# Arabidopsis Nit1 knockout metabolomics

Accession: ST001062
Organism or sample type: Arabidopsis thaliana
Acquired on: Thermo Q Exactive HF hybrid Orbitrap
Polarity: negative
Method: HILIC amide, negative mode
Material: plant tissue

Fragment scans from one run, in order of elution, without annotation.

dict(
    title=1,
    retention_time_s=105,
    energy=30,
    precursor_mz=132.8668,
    moz=[86.754,132.867],
    height=[11,1000]
)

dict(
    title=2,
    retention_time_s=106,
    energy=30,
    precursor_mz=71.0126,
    moz=[71.013],
    height=[1000]
)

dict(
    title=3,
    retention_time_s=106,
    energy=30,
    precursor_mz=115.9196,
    moz=[72.016,89.013,115.920],
    height=[304,159,1000]
)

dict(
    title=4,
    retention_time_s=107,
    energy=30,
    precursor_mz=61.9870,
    moz=[61.987],
    height=[1000]
)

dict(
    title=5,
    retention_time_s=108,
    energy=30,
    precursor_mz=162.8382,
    moz=[61.987,162.838],
    height=[8,1000]
)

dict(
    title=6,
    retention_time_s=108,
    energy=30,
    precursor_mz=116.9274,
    moz=[59.013,71.049,73.028,99.925,116.927],
    height=[10,33,13,187,1000]
)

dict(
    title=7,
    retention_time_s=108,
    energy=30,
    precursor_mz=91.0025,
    moz=[51.804,60.151,61.150,61.616,66.582,68.914,71.440,77.706],
    height=[904,843,877,877,860,916,750,1000]
)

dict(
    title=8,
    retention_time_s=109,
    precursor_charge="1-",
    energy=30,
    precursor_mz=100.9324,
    moz=[73.028,100.932],
    height=[22,1000]
)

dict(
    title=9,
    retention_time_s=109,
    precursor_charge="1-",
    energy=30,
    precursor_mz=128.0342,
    moz=[54.499,128.034],
    height=[14,1000]
)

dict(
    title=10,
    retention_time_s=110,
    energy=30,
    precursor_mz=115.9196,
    moz=[61.242,67.007,68.654,115.920],
    height=[175,180,193,1000]
)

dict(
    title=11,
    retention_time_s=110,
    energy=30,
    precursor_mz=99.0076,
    moz=[71.012,99.008],
    height=[1000,147]
)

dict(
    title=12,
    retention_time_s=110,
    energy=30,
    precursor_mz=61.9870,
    moz=[61.987],
    height=[1000]
)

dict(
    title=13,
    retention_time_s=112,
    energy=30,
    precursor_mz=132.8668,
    moz=[71.012,115.003,132.867],
    height=[10,10,1000]
)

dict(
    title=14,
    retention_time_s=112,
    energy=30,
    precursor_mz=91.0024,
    moz=[50.473,52.238,88.058,88.286],
    height=[936,851,1000,863]
)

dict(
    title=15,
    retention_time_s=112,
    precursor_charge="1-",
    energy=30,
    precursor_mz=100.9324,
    moz=[53.994,54.920,59.013,73.028,100.932],
    height=[12,13,18,21,1000]
)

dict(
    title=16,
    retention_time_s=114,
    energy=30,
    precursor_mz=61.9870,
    moz=[61.987],
    height=[1000]
)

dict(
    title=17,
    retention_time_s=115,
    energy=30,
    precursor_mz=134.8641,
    moz=[95.940,134.864],
    height=[5,1000]
)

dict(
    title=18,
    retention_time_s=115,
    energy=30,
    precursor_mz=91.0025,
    moz=[59.390,81.264],
    height=[865,1000]
)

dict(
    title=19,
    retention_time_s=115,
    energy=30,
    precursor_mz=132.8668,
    moz=[132.867,132.899],
    height=[1000,11]
)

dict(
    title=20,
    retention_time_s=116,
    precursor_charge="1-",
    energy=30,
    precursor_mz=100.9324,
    moz=[59.013,100.932],
    height=[19,1000]
)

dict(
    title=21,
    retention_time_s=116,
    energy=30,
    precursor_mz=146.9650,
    moz=[55.018,61.987,87.924,102.947],
    height=[95,1000,39,51]
)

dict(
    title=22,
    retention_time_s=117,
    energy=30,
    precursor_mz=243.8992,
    moz=[61.987,151.913,197.906,243.899],
    height=[1000,24,444,431]
)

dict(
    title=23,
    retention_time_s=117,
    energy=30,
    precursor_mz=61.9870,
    moz=[61.987],
    height=[1000]
)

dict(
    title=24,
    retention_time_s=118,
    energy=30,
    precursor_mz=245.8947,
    moz=[61.987,153.908,199.901,245.895],
    height=[1000,23,406,431]
)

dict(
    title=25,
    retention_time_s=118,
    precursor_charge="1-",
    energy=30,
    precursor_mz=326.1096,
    moz=[61.987],
    height=[1000]
)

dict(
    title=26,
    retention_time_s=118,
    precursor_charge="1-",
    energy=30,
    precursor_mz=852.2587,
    moz=[61.987],
    height=[1000]
)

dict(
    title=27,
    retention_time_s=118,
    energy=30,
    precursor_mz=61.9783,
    moz=[61.987],
    height=[1000]
)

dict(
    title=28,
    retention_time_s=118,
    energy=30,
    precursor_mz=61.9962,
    moz=[61.987],
    height=[1000]
)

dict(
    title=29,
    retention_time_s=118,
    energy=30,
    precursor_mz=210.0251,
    moz=[61.987,76.986,127.907],
    height=[1000,27,21]
)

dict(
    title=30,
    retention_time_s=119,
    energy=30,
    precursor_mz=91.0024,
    moz=[72.413,81.892],
    height=[1000,880]
)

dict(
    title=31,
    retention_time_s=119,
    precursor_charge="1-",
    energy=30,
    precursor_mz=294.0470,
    moz=[61.987],
    height=[1000]
)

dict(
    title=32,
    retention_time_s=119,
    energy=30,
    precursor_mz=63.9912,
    moz=[63.991],
    height=[1000]
)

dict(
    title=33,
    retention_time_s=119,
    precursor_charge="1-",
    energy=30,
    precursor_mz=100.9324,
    moz=[50.860,55.149,62.589,63.678,64.845,67.857,100.932],
    height=[17,17,16,18,17,18,1000]
)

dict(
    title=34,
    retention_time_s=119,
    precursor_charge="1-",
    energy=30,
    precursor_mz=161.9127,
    moz=[61.987,115.920,161.913],
    height=[294,1000,284]
)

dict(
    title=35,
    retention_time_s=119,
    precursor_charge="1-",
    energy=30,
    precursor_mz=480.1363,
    moz=[61.987],
    height=[1000]
)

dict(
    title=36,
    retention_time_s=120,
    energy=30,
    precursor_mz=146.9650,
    moz=[61.987],
    height=[1000]
)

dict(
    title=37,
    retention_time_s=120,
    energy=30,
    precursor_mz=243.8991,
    moz=[61.987,103.919,151.914,197.906,215.920,243.899],
    height=[1000,24,29,456,28,454]
)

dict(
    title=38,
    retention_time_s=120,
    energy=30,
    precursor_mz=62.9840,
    moz=[62.984,62.991],
    height=[1000,308]
)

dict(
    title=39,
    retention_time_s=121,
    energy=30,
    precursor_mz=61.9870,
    moz=[61.987],
    height=[1000]
)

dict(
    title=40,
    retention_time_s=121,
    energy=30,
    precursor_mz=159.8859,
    moz=[61.987,113.925,159.886],
    height=[1000,145,493]
)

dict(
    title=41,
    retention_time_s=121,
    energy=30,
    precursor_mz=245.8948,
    moz=[61.987,199.901,215.159,245.895],
    height=[1000,385,21,419]
)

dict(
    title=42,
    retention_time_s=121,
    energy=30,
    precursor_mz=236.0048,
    moz=[61.987,143.889,189.883],
    height=[1000,57,26]
)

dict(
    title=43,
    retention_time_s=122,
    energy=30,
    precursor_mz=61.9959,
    moz=[61.987],
    height=[1000]
)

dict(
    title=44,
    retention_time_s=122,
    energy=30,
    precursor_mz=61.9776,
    moz=[61.987],
    height=[1000]
)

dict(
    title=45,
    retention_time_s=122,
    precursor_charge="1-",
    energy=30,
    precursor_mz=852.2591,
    moz=[61.987],
    height=[1000]
)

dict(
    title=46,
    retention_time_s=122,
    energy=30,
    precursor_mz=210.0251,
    moz=[53.066,61.987,65.023,156.080],
    height=[25,1000,29,32]
)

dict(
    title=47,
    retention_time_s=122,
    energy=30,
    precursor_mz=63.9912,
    moz=[63.991],
    height=[1000]
)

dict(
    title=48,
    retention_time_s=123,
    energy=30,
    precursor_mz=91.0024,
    moz=[53.163,81.790],
    height=[942,1000]
)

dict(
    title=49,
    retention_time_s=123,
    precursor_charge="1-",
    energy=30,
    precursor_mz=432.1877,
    moz=[61.987],
    height=[1000]
)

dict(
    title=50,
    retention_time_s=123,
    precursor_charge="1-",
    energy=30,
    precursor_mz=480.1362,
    moz=[61.987],
    height=[1000]
)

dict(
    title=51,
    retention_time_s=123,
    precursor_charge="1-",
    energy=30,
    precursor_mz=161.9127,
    moz=[61.987,115.920,161.913],
    height=[271,1000,269]
)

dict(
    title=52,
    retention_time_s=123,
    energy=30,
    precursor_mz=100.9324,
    moz=[52.479,83.431,100.932],
    height=[16,22,1000]
)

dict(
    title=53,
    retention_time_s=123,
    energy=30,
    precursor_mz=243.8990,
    moz=[61.987,103.919,151.915,197.906,215.920,243.899],
    height=[1000,32,31,449,36,473]
)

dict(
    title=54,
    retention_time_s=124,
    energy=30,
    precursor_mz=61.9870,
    moz=[61.987],
    height=[1000]
)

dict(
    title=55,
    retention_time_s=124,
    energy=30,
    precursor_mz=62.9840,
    moz=[62.984,62.991],
    height=[1000,326]
)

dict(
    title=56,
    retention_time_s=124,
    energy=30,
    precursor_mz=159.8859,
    moz=[61.987,113.893,113.925,159.886],
    height=[1000,26,145,511]
)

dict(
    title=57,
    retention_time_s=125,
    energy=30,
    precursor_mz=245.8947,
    moz=[61.987,199.901,245.895],
    height=[1000,413,449]
)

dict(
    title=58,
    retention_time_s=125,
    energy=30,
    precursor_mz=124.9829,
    moz=[56.743,61.085,61.987,63.537,68.389,103.873],
    height=[734,853,1000,788,696,756]
)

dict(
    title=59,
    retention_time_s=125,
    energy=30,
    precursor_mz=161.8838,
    moz=[61.987,115.920,161.884],
    height=[313,1000,166]
)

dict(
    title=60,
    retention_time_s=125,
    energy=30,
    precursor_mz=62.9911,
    moz=[62.984,62.991],
    height=[1000,310]
)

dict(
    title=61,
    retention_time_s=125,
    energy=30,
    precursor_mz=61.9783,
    moz=[61.987],
    height=[1000]
)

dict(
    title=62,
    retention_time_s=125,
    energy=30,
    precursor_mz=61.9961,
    moz=[61.987],
    height=[1000]
)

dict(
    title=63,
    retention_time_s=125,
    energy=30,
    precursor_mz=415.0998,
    moz=[61.987],
    height=[1000]
)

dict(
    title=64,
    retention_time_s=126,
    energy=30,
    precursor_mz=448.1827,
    moz=[61.987],
    height=[1000]
)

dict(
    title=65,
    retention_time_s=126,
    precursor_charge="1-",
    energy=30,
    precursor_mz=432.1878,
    moz=[61.987],
    height=[1000]
)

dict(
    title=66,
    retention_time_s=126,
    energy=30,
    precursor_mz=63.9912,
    moz=[63.991],
    height=[1000]
)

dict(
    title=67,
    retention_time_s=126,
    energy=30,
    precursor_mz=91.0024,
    moz=[57.426,58.916,75.437],
    height=[1000,961,945]
)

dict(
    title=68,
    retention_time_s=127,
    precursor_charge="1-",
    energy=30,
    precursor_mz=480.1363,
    moz=[61.987],
    height=[1000]
)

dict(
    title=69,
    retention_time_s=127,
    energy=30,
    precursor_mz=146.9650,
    moz=[61.987,87.007],
    height=[1000,32]
)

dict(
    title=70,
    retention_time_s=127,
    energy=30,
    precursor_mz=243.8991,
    moz=[61.987,103.919,151.915,197.906,215.920,243.899],
    height=[1000,35,34,473,39,489]
)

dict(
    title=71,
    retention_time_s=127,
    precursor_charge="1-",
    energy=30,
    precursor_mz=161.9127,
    moz=[61.987,115.920,161.913],
    height=[252,1000,274]
)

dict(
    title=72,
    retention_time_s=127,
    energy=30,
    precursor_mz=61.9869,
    moz=[61.987],
    height=[1000]
)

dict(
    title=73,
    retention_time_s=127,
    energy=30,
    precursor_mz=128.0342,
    moz=[128.034],
    height=[1000]
)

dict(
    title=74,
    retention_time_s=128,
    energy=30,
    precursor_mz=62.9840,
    moz=[62.984,62.991],
    height=[1000,314]
)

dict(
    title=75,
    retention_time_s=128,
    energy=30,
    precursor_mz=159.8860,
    moz=[61.987,113.893,113.925,159.886],
    height=[1000,25,186,507]
)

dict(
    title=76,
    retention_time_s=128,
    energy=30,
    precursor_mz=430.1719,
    moz=[61.987],
    height=[1000]
)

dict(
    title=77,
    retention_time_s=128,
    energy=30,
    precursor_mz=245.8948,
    moz=[61.987,199.901,245.895],
    height=[1000,396,424]
)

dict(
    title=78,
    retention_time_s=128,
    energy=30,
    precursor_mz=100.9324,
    moz=[57.154,77.377,85.134,92.077,100.932],
    height=[25,26,26,26,1000]
)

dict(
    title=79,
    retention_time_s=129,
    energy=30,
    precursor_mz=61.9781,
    moz=[61.987],
    height=[1000]
)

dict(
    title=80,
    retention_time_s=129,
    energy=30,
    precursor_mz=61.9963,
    moz=[61.987],
    height=[1000]
)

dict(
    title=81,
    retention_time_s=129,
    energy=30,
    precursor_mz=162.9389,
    moz=[61.987,115.920,116.920,119.049],
    height=[1000,24,617,40]
)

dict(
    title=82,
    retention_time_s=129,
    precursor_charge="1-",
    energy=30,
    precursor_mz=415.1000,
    moz=[61.987],
    height=[1000]
)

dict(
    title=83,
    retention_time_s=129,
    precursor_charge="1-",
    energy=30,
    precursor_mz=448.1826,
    moz=[61.987],
    height=[1000]
)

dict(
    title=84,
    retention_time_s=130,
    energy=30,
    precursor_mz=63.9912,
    moz=[63.991],
    height=[1000]
)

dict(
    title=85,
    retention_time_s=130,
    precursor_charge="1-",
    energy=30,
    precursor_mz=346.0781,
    moz=[61.987],
    height=[1000]
)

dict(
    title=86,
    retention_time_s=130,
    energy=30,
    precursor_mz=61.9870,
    moz=[61.987],
    height=[1000]
)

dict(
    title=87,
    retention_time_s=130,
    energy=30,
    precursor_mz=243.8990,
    moz=[61.987,103.919,151.913,197.906,215.920,243.899],
    height=[1000,38,32,454,41,445]
)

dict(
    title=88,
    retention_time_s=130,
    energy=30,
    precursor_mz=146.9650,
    moz=[59.012,61.987,87.008],
    height=[35,1000,77]
)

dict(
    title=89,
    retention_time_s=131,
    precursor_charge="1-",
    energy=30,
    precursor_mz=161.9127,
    moz=[61.987,115.920,161.913],
    height=[198,1000,307]
)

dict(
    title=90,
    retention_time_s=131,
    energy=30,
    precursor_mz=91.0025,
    moz=[63.047,72.039,86.396],
    height=[1000,906,998]
)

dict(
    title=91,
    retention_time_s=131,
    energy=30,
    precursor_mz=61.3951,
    moz=[61.393,61.397,61.578,61.853],
    height=[501,1000,226,332]
)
